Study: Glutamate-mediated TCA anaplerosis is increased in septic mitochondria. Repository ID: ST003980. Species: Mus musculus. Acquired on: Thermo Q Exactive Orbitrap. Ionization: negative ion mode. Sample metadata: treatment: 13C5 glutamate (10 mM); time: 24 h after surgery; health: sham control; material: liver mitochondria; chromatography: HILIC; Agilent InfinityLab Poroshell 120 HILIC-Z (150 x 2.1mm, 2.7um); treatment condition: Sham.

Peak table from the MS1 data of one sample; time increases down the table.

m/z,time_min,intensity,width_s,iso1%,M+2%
281.107,30.33,2.7e5,8,-,-
271.229,30.34,1.3e6,5,16,-
315.255,30.34,2.8e5,8,-,-
493.402,30.34,2.1e5,6,-,-
338.271,30.35,4.5e5,8,-,-
428.351,30.35,2.6e5,10,-,-
413.376,30.36,2.2e6,6,27,5
520.270,30.36,4.4e5,6,29,-
457.377,30.36,3.7e5,6,34,-
269.213,30.37,3.8e6,6,16,-
115.921,30.37,1.3e6,160,-,-
257.213,30.37,4.7e5,10,17,-
397.356,30.37,3.7e5,6,-,-
100.934,30.37,3.3e5,41,-,-
433.333,30.37,2.6e5,5,-,-
246.151,30.37,2.4e5,6,-,-
359.256,30.37,2.3e5,7,-,-
566.251,30.38,3.7e5,6,33,-
529.306,30.38,3.3e5,5,-,-
152.996,30.38,2.7e5,7,-,-
449.353,30.38,2.2e5,20,-,-
590.251,30.39,2.8e5,6,-,-
370.345,30.40,5.6e5,9,24,-
425.376,30.41,4.0e5,8,31,-
496.413,30.41,3.2e5,8,28,-
312.219,30.41,2.8e5,6,-,-
425.307,30.42,2.4e5,18,-,-
430.366,30.43,6.0e5,9,28,-
337.185,30.44,7.5e5,19,-,-
299.271,30.44,2.4e5,10,-,-
589.277,30.44,2.4e5,4,44,-
531.274,30.45,3.9e6,5,28,5
281.174,30.45,6.7e5,5,21,-
417.335,30.46,6.1e5,9,27,-
473.397,30.46,5.0e5,17,-,-
637.277,30.46,3.7e5,5,40,-
391.272,30.46,3.5e5,7,34,-
429.335,30.46,3.3e5,7,-,-
327.233,30.46,2.1e5,6,-,-
362.255,30.47,2.5e6,7,20,-
213.186,30.47,6.2e5,12,19,-
441.314,30.47,2.0e5,13,-,-
156.013,30.48,1.0e6,669,-,-
325.174,30.48,6.8e5,3,-,-
165.041,30.50,1.2e6,6,-,-
321.221,30.50,5.9e5,6,19,-
149.010,30.50,4.9e5,6,-,-
881.460,30.50,2.1e5,4,-,-
328.184,30.51,1.3e6,7,9,-
432.223,30.51,1.2e6,5,34,-
371.292,30.51,3.1e5,7,31,-
584.491,30.51,2.6e5,11,-,-
81.298,30.51,2.1e5,7,-,-
297.244,30.52,2.0e6,12,19,-
407.188,30.52,1.0e6,6,23,-
346.251,30.52,9.3e5,6,25,-
281.239,30.52,9.1e5,16,-,-
183.012,30.52,4.6e5,8,-,-
265.182,30.52,3.4e5,7,-,-
935.754,30.52,3.0e5,7,-,-
589.390,30.52,2.5e5,6,-,-
657.459,30.53,3.1e5,7,34,-
293.213,30.53,2.0e5,7,-,-
681.477,30.53,2.0e5,5,-,-
397.356,30.54,3.9e5,6,-,-
936.757,30.55,1.9e5,8,-,-
455.423,30.56,6.0e5,15,-,-
338.271,30.56,3.8e5,7,23,-
457.377,30.56,2.9e5,6,-,-
325.195,30.57,8.5e5,6,-,-
416.327,30.57,4.8e5,10,-,-
413.376,30.58,3.3e6,6,25,4
271.229,30.58,2.0e6,6,17,-
353.175,30.58,1.7e6,5,-,-
637.542,30.58,6.5e5,13,43,-
538.424,30.58,3.6e5,6,-,-
130.944,30.58,3.3e5,35,-,-
478.403,30.58,3.1e5,7,33,-
514.379,30.58,2.8e5,6,-,-
205.166,30.58,2.0e5,7,-,-
695.630,30.60,2.8e5,7,43,-
645.305,30.60,2.6e5,5,-,-
559.336,30.60,2.4e5,6,-,-
281.242,30.61,1.8e6,18,18,6
325.177,30.61,5.1e5,3,-,-
281.237,30.61,4.8e5,13,-,-
354.178,30.61,2.4e5,5,-,-
595.313,30.61,2.0e5,5,-,-
237.187,30.62,1.6e6,6,20,-
367.245,30.62,2.9e5,57,-,-
281.257,30.63,1.7e6,7,19,-
325.198,30.63,4.3e5,10,-,-
317.226,30.63,2.7e5,11,-,-
802.595,30.64,3.3e5,16,-,-
812.532,30.64,2.1e5,78,-,-
563.506,30.65,4.7e6,10,-,-
344.245,30.65,1.9e6,7,18,-
284.224,30.65,1.5e6,7,15,-
885.545,30.65,1.0e6,106,-,-
531.274,30.65,4.9e5,5,34,-
443.387,30.65,3.5e5,6,-,-
349.237,30.65,2.5e5,18,-,-
570.285,30.65,2.4e5,5,49,-
481.332,30.65,2.4e5,20,-,-
279.880,30.65,2.0e5,10,-,-
272.224,30.66,1.3e6,6,-,-
585.487,30.66,1.3e6,13,-,-
70.314,30.66,5.3e5,13,-,-
168.176,30.66,3.0e5,6,-,-
112.972,30.66,2.9e5,54,-,-
891.820,30.66,2.5e5,16,68,-
566.480,30.67,8.6e5,6,40,-
776.579,30.67,2.3e5,17,64,-
564.509,30.68,2.0e6,9,19,-
727.609,30.68,8.8e5,17,54,12
319.228,30.68,7.7e5,10,-,-
627.540,30.68,7.6e5,16,40,13
445.256,30.68,5.4e5,20,27,-
95.952,30.68,4.5e5,68,-,-
429.335,30.68,3.3e5,6,-,-
800.578,30.68,2.7e5,23,-,-
99.926,30.68,2.4e5,53,-,-
822.764,30.68,2.1e5,16,74,-
672.564,30.68,2.0e5,17,-,-
621.305,30.69,3.6e6,5,30,5
613.524,30.69,1.9e6,17,43,-
586.491,30.69,5.2e5,12,26,-
273.227,30.69,2.6e5,5,-,-
683.387,30.69,2.0e5,17,-,-
281.258,30.69,1.7e6,8,19,-
281.262,30.69,3.3e5,8,-,-
366.227,30.69,2.5e5,16,-,-
861.546,30.69,2.4e5,80,-,-
1038.800,30.69,2.4e5,13,-,-
364.256,30.70,1.2e6,17,-,-
344.281,30.70,3.0e5,6,-,-
685.563,30.70,2.9e5,16,61,-
281.267,30.70,2.3e5,9,-,-
320.232,30.70,2.0e5,9,-,-
295.228,30.71,4.3e6,6,18,-
335.258,30.71,2.9e5,19,-,-
557.290,30.72,9.6e5,5,30,-
569.480,30.73,4.5e6,6,38,7
282.245,30.73,3.3e5,16,-,-
282.246,30.73,2.6e5,8,-,-
125.097,30.74,3.1e6,7,8,-
203.129,30.74,1.0e6,7,9,-
323.200,30.74,1.0e6,5,19,-
347.244,30.74,8.9e5,6,19,-
337.198,30.74,2.1e5,6,-,-
433.237,30.75,3.4e5,8,24,-
546.285,30.75,2.6e5,6,32,-
886.548,30.76,5.5e5,98,-,-
343.228,30.76,4.5e5,15,27,-
291.197,30.76,2.8e5,8,-,-
483.274,30.77,4.0e5,5,26,-
338.315,30.77,4.0e5,33,-,-
337.287,30.78,2.2e5,8,-,-
281.260,30.79,9.1e5,11,-,-
397.308,30.79,2.1e5,8,-,-
269.213,30.80,3.8e6,6,16,-
679.636,30.80,2.1e5,10,49,-
327.255,30.81,4.7e5,6,21,-
653.302,30.81,2.9e5,5,-,-
550.460,30.81,2.8e5,8,36,-
533.290,30.82,1.5e6,5,27,6
747.517,30.82,3.9e5,90,45,-
413.376,30.83,3.1e6,6,24,4
297.244,30.83,3.1e6,12,20,-
340.204,30.83,1.7e6,8,-,-
353.216,30.83,4.1e5,25,-,-
526.460,30.83,3.3e5,17,28,-
337.206,30.85,2.3e6,5,18,-
457.402,30.85,1.1e6,14,-,-
571.290,30.87,2.5e6,5,28,5
340.204,30.87,2.2e6,5,-,-
337.312,30.88,1.6e6,37,-,-
301.160,30.88,6.3e5,7,28,-
458.406,30.88,3.7e5,12,-,-
621.305,30.88,2.9e5,6,33,-
114.093,30.88,1.9e5,26,-,-
319.229,30.89,3.7e5,9,25,-
371.292,30.90,2.2e5,8,-,-
597.306,30.90,2.0e5,5,-,-
590.447,30.92,3.3e5,18,-,-
249.187,30.93,1.1e6,5,18,-
669.590,30.93,9.4e5,68,44,-
583.382,30.93,2.2e5,106,-,-
496.269,30.95,1.2e6,6,24,-
563.354,30.95,2.0e5,10,40,-
557.290,30.96,1.4e6,5,33,-
299.260,30.97,1.8e6,10,18,-
355.265,30.97,9.6e5,12,29,-
522.285,30.97,2.1e5,5,-,-
421.204,30.98,6.5e5,7,-,-
674.183,30.98,5.2e5,11,-,-
150.002,30.99,5.1e5,8,-,-
483.274,31.00,3.8e6,5,25,4
310.284,31.00,1.5e6,16,13,-
299.235,31.00,1.5e6,6,18,-
213.186,31.00,1.1e6,9,-,-
434.238,31.00,3.6e5,4,36,-
440.387,31.00,2.6e5,6,-,-
606.379,31.00,2.3e5,55,-,-
500.408,31.00,2.2e5,7,-,-
413.376,31.01,2.4e6,12,27,3
415.355,31.01,1.8e6,10,28,-
428.282,31.01,7.6e5,6,23,-
272.224,31.01,3.7e5,6,-,-
646.189,31.01,2.3e5,11,40,-
675.187,31.01,2.1e5,11,-,-
416.327,31.02,5.6e5,14,18,-
339.212,31.02,3.4e5,6,-,-
240.234,31.03,5.9e5,6,14,-
591.293,31.03,2.4e5,6,-,-
468.284,31.05,7.3e5,6,17,-
441.265,31.05,5.7e5,6,27,29
423.332,31.05,3.8e5,22,-,-
509.270,31.05,2.5e5,6,24,-
381.232,31.06,1.1e6,5,21,-
335.246,31.07,2.2e6,6,18,-
455.329,31.08,2.4e6,7,30,4
422.329,31.08,1.4e6,23,-,-
401.132,31.08,6.1e5,7,-,-
461.153,31.08,2.4e5,8,-,-
400.308,31.08,2.4e5,6,-,-
600.533,31.09,8.9e5,58,38,-
465.324,31.09,2.9e5,9,33,-
283.240,31.09,2.1e5,9,-,-
225.187,31.10,1.8e6,12,16,-
142.124,31.10,3.4e5,11,-,-
599.360,31.12,4.7e5,6,38,-
597.306,31.13,1.1e6,5,32,6
554.528,31.13,3.2e5,10,33,-
653.302,31.13,2.6e5,5,36,-
443.387,31.14,2.0e5,8,26,-
323.169,31.17,2.8e5,9,23,-
345.244,31.18,1.1e6,6,23,-
269.260,31.19,8.8e5,5,-,-
269.249,31.20,1.6e6,22,19,-
425.259,31.20,4.0e5,5,27,-
368.329,31.21,4.7e5,8,27,-
391.263,31.21,3.4e5,15,25,33
428.351,31.22,6.0e5,7,28,-
150.002,31.22,2.1e5,9,-,-
213.187,31.23,2.5e6,7,14,-
582.379,31.23,5.7e5,123,-,-
559.306,31.23,4.7e5,6,32,-
367.232,31.24,5.0e5,13,23,-
220.147,31.26,4.4e5,8,19,-
422.339,31.26,2.2e5,6,-,-
407.329,31.26,2.1e5,8,-,-
205.160,31.27,2.8e6,25,-,-
321.244,31.27,5.6e5,6,23,-
417.212,31.28,4.6e5,18,29,-
301.167,31.28,3.3e5,6,-,-
526.460,31.29,5.5e5,15,37,-
299.271,31.30,3.0e5,11,-,-
316.148,31.30,2.9e5,11,-,-
346.287,31.30,2.8e5,9,-,-
469.286,31.30,2.3e5,5,-,-
417.335,31.33,9.0e5,9,22,-
295.229,31.33,6.2e5,7,19,-
346.251,31.33,2.6e5,6,-,-
415.355,31.33,2.3e6,9,25,3
225.198,31.33,2.2e5,11,-,-
535.306,31.36,1.5e6,5,31,7
374.282,31.37,3.7e5,11,21,-
539.354,31.37,3.5e5,9,31,-
346.287,31.38,3.2e5,7,-,-
301.160,31.39,1.4e6,7,25,-
436.285,31.41,5.0e5,65,26,-
341.270,31.41,2.7e5,5,22,-
392.293,31.42,1.4e6,161,9,-
413.268,31.42,2.4e5,10,26,-
498.264,31.43,3.0e6,18,27,-
440.351,31.43,3.2e5,6,28,-
321.211,31.44,6.0e5,6,18,-
248.203,31.44,2.8e5,6,-,-
275.202,31.46,2.7e6,6,19,-
474.264,31.47,4.8e5,21,26,-
297.244,31.48,3.7e6,15,20,2
353.216,31.49,4.3e5,8,22,-
311.260,31.50,2.3e5,8,-,-
446.293,31.51,6.3e5,7,29,-
522.264,31.52,3.9e5,17,-,-
299.260,31.52,3.7e5,7,20,-
487.413,31.52,3.1e5,7,34,-
463.329,31.55,1.6e6,128,-,-
425.376,31.55,1.5e6,6,25,-
600.332,31.55,1.0e6,23,-,-
400.287,31.55,3.2e5,7,29,-
251.202,31.56,3.9e6,2,20,-
346.287,31.56,3.4e5,10,-,-
485.434,31.58,3.2e5,8,30,-
496.413,31.58,2.5e5,7,32,-
601.335,31.60,3.5e5,25,-,-
464.333,31.61,3.8e5,91,-,-
393.286,31.61,2.4e5,110,-,-
346.287,31.62,3.2e5,4,-,-
583.354,31.62,2.3e5,87,-,-
371.318,31.64,4.5e5,6,25,-
576.332,31.65,1.3e6,25,31,-
403.308,31.65,5.3e5,66,-,-
381.248,31.67,1.9e5,10,-,-
266.213,31.68,3.5e5,8,16,-
254.250,31.69,4.2e6,6,16,-
125.097,31.69,7.2e5,9,10,-
212.166,31.69,6.7e5,7,12,-
759.664,31.69,6.5e5,6,51,-
654.252,31.69,5.5e5,33,30,-
873.747,31.69,5.2e5,8,-,-
773.679,31.69,3.6e5,7,49,-
509.395,31.70,6.8e5,6,28,-
831.702,31.70,2.4e5,8,69,-
359.296,31.71,5.4e5,17,29,-
417.335,31.72,4.7e5,8,26,-
874.750,31.72,3.3e5,8,-,-
299.260,31.72,3.2e5,7,-,-
225.198,31.74,2.0e5,7,-,-
441.323,31.75,3.5e5,11,31,-
450.264,31.75,3.0e5,26,-,-
554.456,31.76,4.8e5,8,31,-
494.434,31.76,3.3e5,8,30,-
283.276,31.77,1.4e6,6,20,-
239.202,31.82,8.3e5,11,18,-
355.297,31.83,1.4e6,30,-,-
568.544,31.83,3.8e5,11,44,-
346.287,31.83,3.1e5,36,-,-
415.319,31.84,2.8e5,38,-,-
304.237,31.84,2.5e5,17,-,-
495.379,31.85,2.9e5,5,32,-
240.234,31.86,1.8e6,6,17,-
331.268,31.86,1.5e6,40,19,-
745.648,31.86,4.0e5,6,45,-
356.301,31.86,3.5e5,28,-,-
859.732,31.86,3.1e5,8,63,24
123.012,31.86,2.1e5,8,-,-
309.187,31.87,6.3e5,8,28,-
371.329,31.87,4.4e5,7,30,-
465.324,31.87,3.2e5,8,33,-
111.082,31.87,2.1e5,8,-,-
838.557,31.88,4.1e5,128,-,-
338.271,31.88,2.0e5,8,-,-
252.359,31.90,1.5e6,3,-,-
336.375,31.90,1.2e6,6,20,-
223.029,31.90,6.2e5,7,-,-
415.355,31.90,4.8e5,7,23,-
239.060,31.90,4.6e5,7,-,-
586.647,31.90,3.3e5,7,38,-
335.369,31.90,3.1e5,6,-,-
553.335,31.91,2.2e5,22,-,-
700.732,31.91,2.2e5,8,53,-
254.379,31.91,2.8e5,6,-,-
819.593,31.93,1.1e6,197,-,-
485.434,31.93,2.2e5,9,35,-
762.583,31.94,7.9e5,174,-,-
866.588,31.94,5.1e5,195,-,-
839.560,31.94,2.3e5,71,-,-
842.589,31.95,1.4e6,197,49,-
110.976,31.96,3.9e6,42,-,-
283.276,31.97,1.7e6,8,18,-
840.573,31.97,1.4e6,197,-,-
820.596,31.97,3.1e5,120,-,-
867.591,31.97,2.7e5,115,-,-
227.202,31.98,3.7e6,2,-,-
818.590,31.98,2.1e6,200,-,-
241.218,31.99,1.1e6,12,17,-
552.332,31.99,7.2e5,27,-,-
816.573,32.00,3.8e6,204,51,-
469.439,32.02,1.2e6,10,28,5
309.205,32.04,1.1e6,6,19,-
559.478,32.04,2.3e5,6,-,-
524.300,32.05,1.7e6,7,25,4
673.563,32.05,2.0e5,6,52,-
227.198,32.06,2.3e5,5,-,-
841.576,32.07,7.8e5,194,-,-
788.543,32.07,3.8e5,124,-,-
227.196,32.07,2.5e5,8,-,-
309.272,32.09,2.5e5,10,-,-
325.218,32.10,3.3e6,6,26,3
388.298,32.11,4.1e6,6,24,2
448.319,32.11,1.2e6,6,26,-
345.243,32.11,2.0e5,5,-,-
389.268,32.12,2.2e5,10,-,-
869.607,32.12,2.1e5,178,-,-
415.355,32.13,1.4e6,10,27,-
339.302,32.13,6.6e5,10,31,-
469.403,32.13,5.9e5,7,28,-
760.512,32.13,2.4e5,59,-,-
844.582,32.14,2.3e5,10,71,-
606.282,32.15,5.2e5,12,36,-
500.259,32.15,3.9e5,8,-,-
582.282,32.16,8.1e5,11,32,-
411.276,32.16,5.8e5,10,27,-
489.279,32.17,5.6e5,6,41,-
383.221,32.17,4.1e5,5,30,-
297.280,32.17,4.1e5,14,31,-
459.328,32.17,1.9e5,25,-,-
1026.557,32.18,4.2e5,10,43,-
